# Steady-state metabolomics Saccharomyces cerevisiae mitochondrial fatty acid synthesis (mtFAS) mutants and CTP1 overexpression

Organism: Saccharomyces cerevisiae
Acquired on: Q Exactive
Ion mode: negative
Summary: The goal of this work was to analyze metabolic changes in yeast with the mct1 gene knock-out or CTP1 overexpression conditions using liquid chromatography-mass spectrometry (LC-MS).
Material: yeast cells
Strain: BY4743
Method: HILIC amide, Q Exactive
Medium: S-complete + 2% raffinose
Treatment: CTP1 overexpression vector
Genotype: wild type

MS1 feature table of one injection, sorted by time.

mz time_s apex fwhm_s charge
192.034 299 8.1e6 1 1
170.024 299 7.1e6 1 -
134.042 299 3.9e6 2 -
114.056 299 3.5e6 2 -
172.021 299 3.0e6 1 -
233.972 299 2.8e6 2 -
243.135 300 3.6e6 5 -
133.041 300 5.2e6 1 -
121.028 300 3.2e6 2 -
96.009 300 2.3e6 15 -
122.056 300 1.7e6 2 -
82.041 301 5.0e6 2 -
563.347 301 1.7e6 6 1
580.362 301 1.6e6 4 -
133.041 302 3.8e6 2 -
136.892 302 3.5e6 2 -
135.895 302 1.4e6 2 -
170.024 302 4.0e6 3 -
628.368 302 3.2e6 4 1
123.020 303 3.1e6 16 -
82.041 304 4.7e6 2 -
133.041 304 4.7e6 3 -
148.063 304 3.1e6 35 -
121.056 304 1.7e6 3 -
131.041 304 2.3e6 2 -
141.021 304 3.1e6 2 -
190.055 305 3.1e6 9 -
253.217 305 2.0e6 3 -
165.042 305 1.6e6 9 -
106.037 305 1.5e6 2 -
92.029 305 1.5e6 6 -
134.043 306 5.0e6 2 -
108.021 306 4.4e6 6 -
121.028 306 3.8e6 6 -
106.045 306 3.3e6 2 -
121.056 306 1.8e6 3 -
82.030 306 5.4e6 16 -
130.046 306 2.2e6 6 -
170.048 307 5.3e6 6 -
187.074 307 3.5e6 18 -
